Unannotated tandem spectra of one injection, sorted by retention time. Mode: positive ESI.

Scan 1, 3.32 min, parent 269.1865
110.0678 5
124.1010 5
137.1078 6
168.0910 8
179.1547 10
191.1562 4
207.1500 67
207.1868 15
208.1553 9
225.1596 100
226.1672 11
227.1648 5
269.1874 38

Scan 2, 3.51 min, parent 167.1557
81.0443 4
84.9612 4
95.0617 19
97.0778 4
109.0774 3
110.0851 76
111.0865 4
123.0933 15
124.0993 4
152.1304 17
167.1556 100

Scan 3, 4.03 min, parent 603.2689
227.0598 7
245.0701 33
263.0807 69
264.0839 8
281.0907 5
415.1645 100
416.1688 26
417.1628 3
433.1745 5

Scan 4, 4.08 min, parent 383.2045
137.0493 5
152.0717 5
180.0997 5
184.0753 10
236.1643 5
334.2400 8
362.2444 6
380.2478 6
381.1882 8
381.2399 11
383.2039 100

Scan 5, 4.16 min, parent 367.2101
110.0746 6
124.0999 15
137.0451 23
147.0805 6
147.1229 7
149.1084 5
278.1845 9
306.1826 6
324.1914 7
349.1974 12
365.1906 11
365.2422 24
367.2088 100

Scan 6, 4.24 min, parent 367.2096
107.0865 4
110.0729 4
131.0854 4
137.0458 9
157.0987 2
181.1057 2
257.1073 3
278.1904 2
289.1784 2
306.1770 2
349.2041 4
365.1952 11
367.2110 100

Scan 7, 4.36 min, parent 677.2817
333.0634 35
334.0684 6
365.1935 9
367.2101 100
368.2135 19
369.2212 4

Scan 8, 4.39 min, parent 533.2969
110.0724 12
156.0783 11
164.0829 6
210.0880 7
270.1879 5
288.1972 15
289.1985 4
290.2124 4
300.1939 7
316.1913 6
318.2079 100
319.2127 28
334.1979 5
342.2070 11
343.2123 5
358.2070 5
360.2179 92
361.2206 25
376.2103 6
378.2274 5
379.2469 5
383.1678 7
469.2838 6
515.2839 27
516.2907 17
530.3198 5
531.2839 7
531.3281 6

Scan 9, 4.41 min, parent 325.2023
93.0704 48
95.0503 46
95.0872 56
97.0661 52
97.1017 51
105.0680 41
107.0856 48
109.0664 100
109.1015 77
119.0880 46
121.0997 49
123.0808 80
125.0933 40
131.0884 83
133.1021 57
135.0818 70
137.0924 37
143.0845 40
145.0995 48
149.0975 43
163.1153 40
173.1327 37
221.1529 68
273.1866 37
291.1951 37
307.2384 84
308.2415 39
323.2350 64

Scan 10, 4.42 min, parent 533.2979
110.0708 7
137.0471 4
156.0770 10
162.1136 3
184.0746 4
210.0881 3
229.1411 4
288.1897 4
300.1973 5
318.2070 97
319.2114 28
334.1993 9
342.2052 12
343.2143 3
360.2192 100
361.2213 26
376.2148 5
378.2284 8
383.1709 7
401.1830 6
469.2781 4
497.2803 5
515.2844 47
516.2877 14
531.2941 5
533.2980 7

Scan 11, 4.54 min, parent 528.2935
99.0826 13
137.0464 12
149.1354 14
151.1077 13
155.0101 16
155.1120 12
173.0218 12
173.1197 11
196.1331 11
198.1480 12
216.0674 16
227.1297 12
229.1448 100
230.1472 14
269.1750 68
270.1708 10
277.2173 49
278.2213 14
309.1096 26
333.2466 10
351.2522 60
352.1495 18
352.2564 26
369.2641 23
392.1833 17
431.2186 11
449.2382 11
492.2718 15

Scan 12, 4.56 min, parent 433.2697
81.0707 3
95.0864 4
105.0719 7
107.0865 4
119.0871 7
121.1015 4
123.0560 100
123.1192 5
124.0410 17
125.0942 4
133.1005 5
137.0462 4
147.1186 9
165.1247 3
184.0727 9
275.2007 7
431.2016 3
431.2622 3
433.2645 4

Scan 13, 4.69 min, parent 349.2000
81.0723 3
95.0854 3
105.0715 7
133.1015 3
135.0813 4
145.1026 3
147.0805 3
147.1184 3
151.1095 4
156.0770 3
157.1012 3
276.2057 4
292.1977 3
305.1752 3
323.1532 9
332.2245 4
333.2065 6
341.1633 4
347.1835 10
349.1981 100

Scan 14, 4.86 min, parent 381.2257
110.0720 5
133.1027 4
220.2070 4
365.1658 5
379.2101 5
379.2680 11
381.2240 100

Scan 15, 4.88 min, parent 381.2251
117.0693 4
137.0565 4
184.0722 6
195.0992 4
267.1593 6
289.1829 4
363.2675 4
365.1617 4
379.2147 5
379.2607 6
381.2251 100

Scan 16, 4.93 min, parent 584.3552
104.1078 19
137.0481 4
184.0741 100
185.0769 5
258.1123 4
349.1963 5
412.2087 6
466.2572 10
516.3046 3
534.3214 8
535.3212 3
566.3484 3
584.3567 17

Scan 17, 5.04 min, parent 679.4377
349.1992 25
350.2029 6
351.2148 100
352.2183 21
353.2216 3

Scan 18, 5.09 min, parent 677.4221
349.1995 34
350.2026 7
351.2146 100
352.2176 19

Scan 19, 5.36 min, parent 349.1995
95.0867 1
105.0694 2
107.0863 2
109.1021 1
119.0878 2
123.0793 1
125.0996 1
133.0665 1
137.0511 1
147.0818 1
151.1171 1
157.1004 1
184.0751 1
185.1190 1
203.1395 1
221.0849 2
221.1150 3
225.1166 2
231.0916 1
247.0871 1
251.1290 3
257.1021 2
259.0869 1
269.1099 2
287.1168 2
331.1667 1
347.1823 2
349.1990 100

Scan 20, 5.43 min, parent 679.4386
349.1993 100
350.2029 45
351.2104 14
353.2309 30
354.2353 5

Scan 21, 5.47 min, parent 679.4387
349.1990 100
350.2027 32
351.2128 15
353.2307 42
354.2342 7
387.2077 6

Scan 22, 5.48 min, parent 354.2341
93.0711 17
121.1016 13
131.0856 14
145.0602 13
352.2198 46
354.2325 100

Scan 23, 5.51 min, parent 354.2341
97.0664 17
105.0701 21
107.0514 17
107.0845 19
121.1012 19
149.0974 20
159.1204 17
223.1345 18
247.0880 40
317.2227 18
354.2331 100

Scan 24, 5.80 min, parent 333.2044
93.0705 8
105.0706 9
119.0859 6
133.1028 9
145.1026 6
149.0586 5
184.0747 9
208.1353 5
315.1930 6
316.2652 5
331.1877 6
333.2039 100

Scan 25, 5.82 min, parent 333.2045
81.0711 7
93.0708 8
105.0720 5
107.0870 5
121.0662 11
125.0970 6
129.0714 6
143.0876 13
149.0555 5
149.1367 7
151.1141 6
155.0865 6
161.1331 5
184.0741 14
185.0793 8
240.1039 5
331.1887 10
333.2046 100

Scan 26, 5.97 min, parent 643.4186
331.1878 13
333.2043 100
334.2080 21
335.2178 7

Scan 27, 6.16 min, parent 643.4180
333.2044 100
334.2079 20
335.2184 16

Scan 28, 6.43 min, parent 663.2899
155.0117 27
173.0224 3
184.0744 4
229.0471 8
229.0751 5
234.9762 4
247.0830 7
261.1007 3
269.1065 3
273.1022 3
285.1004 4
287.1176 4
335.2204 30
336.2254 5
337.2753 100
338.2786 25
339.2818 4
349.2009 4
351.1859 12
352.1927 3
357.2014 4
369.1963 32
370.1979 9
387.2083 9
388.2100 3
661.4357 3

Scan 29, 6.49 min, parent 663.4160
155.0112 7
229.0760 12
231.0907 7
247.0843 26
251.0947 4
261.1021 5
269.1057 14
273.1010 7
285.1013 7
287.1178 13
303.1118 6
333.1763 5
333.2079 5
335.2207 30
336.2210 7
337.2742 25
338.2763 9
349.2027 6
351.1870 31
352.1888 7
353.2025 4
367.1797 4
369.1958 100
370.1985 17
371.2039 6
387.2062 34
388.2119 6
663.4171 22

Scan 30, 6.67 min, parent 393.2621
190.9616 5
228.9796 6
309.1778 12
310.1803 5
327.1870 5
333.1732 7
337.2041 6
393.2617 100

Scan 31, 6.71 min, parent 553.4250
119.0849 9
121.1016 10
131.0858 8
133.1008 11
145.1018 15
147.1177 9
149.1335 8
157.1022 8
159.1195 9
161.1322 6
171.1195 8
173.1338 11
185.1329 10
187.1482 7
199.1477 6
213.1647 6
241.1955 6
289.2185 6
301.2161 7
303.2326 9
313.2192 6
327.2326 6
341.2467 10
369.2820 14
370.2855 7
517.4025 8
535.4171 12
553.4264 100

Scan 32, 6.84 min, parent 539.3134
86.0978 7
104.1077 37
125.0006 5
146.9831 20
184.0741 74
337.2754 15
439.2220 4
483.2487 100
484.2520 16
502.3301 3

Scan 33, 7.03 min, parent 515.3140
86.0975 3
104.1079 28
146.9821 20
184.0748 3
313.2754 23
314.2788 3
459.2486 100
460.2513 18
478.3294 3

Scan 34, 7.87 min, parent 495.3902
89.0600 93
184.0746 100

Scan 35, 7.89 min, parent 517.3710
95.0838 3
184.0734 12
514.3533 4
515.3785 4
517.3714 100

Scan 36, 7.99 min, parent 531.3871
184.0753 5
355.2258 4
531.3887 100

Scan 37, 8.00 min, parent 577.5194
184.0735 8
575.4142 100
577.5198 11

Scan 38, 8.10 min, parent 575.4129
95.0869 2
575.4138 100

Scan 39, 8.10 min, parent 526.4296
89.0609 42
133.0881 100
134.0928 19
184.0742 32
327.2153 19
523.6013 75
524.6047 22

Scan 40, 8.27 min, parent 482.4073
91.0586 4
167.0586 8
184.0764 5
207.0346 5
223.0644 70
224.0656 26
225.0440 100
226.0449 23
227.0374 8
228.0305 4
281.0484 14
282.0534 6
283.0413 6
285.0096 13
297.0829 8
299.0627 95
300.0637 36
301.0629 19
302.0639 6
355.0712 14
356.0728 8
357.0741 4
480.3862 17
480.5515 20

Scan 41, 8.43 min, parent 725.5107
148.9984 100
167.0094 7
183.0446 7
184.0731 26
185.0770 7
247.2440 7
263.2381 7
313.2716 7
323.1995 9
337.2767 8
339.2917 20
395.2176 26
469.2677 11
551.5039 26
552.5189 9
575.5038 11
577.5257 36
578.5262 22
579.5236 8
597.4847 17
599.5016 65
600.5005 27
601.5251 22
602.5287 10
603.5323 31
604.5413 10
723.4934 24
725.5111 72

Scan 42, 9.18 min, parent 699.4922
81.0693 4
95.0870 4
109.1030 4
123.1206 3
135.1170 4
137.1328 4
148.9989 5
149.1361 4
183.0434 8
239.2363 7
265.2523 8
313.2764 8
339.2907 5
573.4843 11
574.4882 7
575.5002 25
576.5106 8
577.4117 3
577.5201 100
578.5239 22

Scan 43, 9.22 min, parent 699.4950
85.1025 4
95.0843 4
97.1020 4
109.1021 4
121.1004 4
135.1193 3
148.9974 7
155.0115 4
183.0428 12
184.0746 7
239.2346 3
240.2414 3
265.2545 12
313.2745 10
339.2871 4
573.4891 14
574.4930 7
575.5032 29
576.5069 9
577.5181 100
578.5229 27
699.4878 6

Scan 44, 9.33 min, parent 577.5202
81.0714 6
83.0854 7
95.0863 15
97.1006 6
109.1018 9
111.1173 9
121.1008 9
123.1157 6
135.1162 13
137.1311 6
184.0764 5
239.2394 16
265.2518 11
574.3997 5
575.3945 7
575.5038 15
577.5180 100

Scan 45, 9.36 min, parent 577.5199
81.0760 5
97.1015 5
107.0872 8
109.1019 12
121.1020 13
123.1184 7
135.1178 8
239.2365 13
265.2554 12
575.5010 14
577.5172 100

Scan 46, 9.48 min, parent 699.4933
95.0860 4
109.1021 5
148.9982 8
183.0427 9
239.2406 5
265.2541 5
313.2763 8
337.2762 4
339.2931 5
573.4877 10
574.4885 4
575.5031 28
576.5089 8
577.5199 100
578.5225 22
601.5134 3
699.4883 7

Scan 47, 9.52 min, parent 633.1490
73.0482 3
91.0572 2
223.0633 14
224.0686 3
225.0564 4
227.0402 3
281.0515 2
285.0097 4
286.0066 2
287.0096 6
288.0031 2
299.0658 9
300.0645 3
301.0570 5
302.0634 2
355.0696 10
356.0703 10
357.0699 17
358.0711 8
359.0292 4
359.0685 3
360.0267 3
361.0265 5
371.1042 3
373.1025 2
431.0873 2
630.4523 2
633.1509 100

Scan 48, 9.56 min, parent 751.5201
137.1315 5
148.9988 100
167.0081 6
183.0463 6
184.0753 68
265.2606 5
313.2695 6
339.2890 7
469.2697 17
470.2787 9
576.5060 7
577.5214 58
578.5221 28
601.5200 13
603.5388 24
604.5362 18
622.4893 5
623.5005 19
625.5140 51
626.5235 21
627.5274 12
629.5305 8
748.4972 50
748.6276 6
749.5054 39
751.5259 58

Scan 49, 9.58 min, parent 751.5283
95.0859 5
148.9973 100
150.0006 5
167.0094 6
184.0739 63
247.2419 6
467.2549 5
469.2711 11
470.2744 10
576.5074 5
577.5190 40
578.5287 24
579.5315 6
601.5178 6
602.5294 5
603.5311 17
604.5350 9
607.5553 6
623.4973 20
625.5156 47
626.5230 21
627.5436 8
628.5396 6
629.5475 6
748.4977 53
748.6120 6
749.5048 43
751.5214 69

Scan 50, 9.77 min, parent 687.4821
184.0744 5
349.1996 14
350.2009 3
405.2248 5
685.4609 11
687.4827 100

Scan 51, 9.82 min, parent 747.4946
148.9976 70
170.9814 8
183.0422 7
184.0734 46
265.2535 7
301.2120 6
339.2906 8
465.2432 6
467.2559 9
469.2670 10
491.2497 7
575.4984 13
576.5070 10
577.5209 56
578.5241 15
601.5194 29
602.5283 12
603.5357 36
604.5357 13
605.5522 39
606.5590 12
607.5590 7
623.5084 28
624.5019 12
625.5121 33
626.5295 9
745.4778 42
747.4937 100

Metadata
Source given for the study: food metagenome
Mass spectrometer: maXis
Sample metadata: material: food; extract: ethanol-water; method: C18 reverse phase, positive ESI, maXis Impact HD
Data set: GFOP - Food - Plate1-26;28
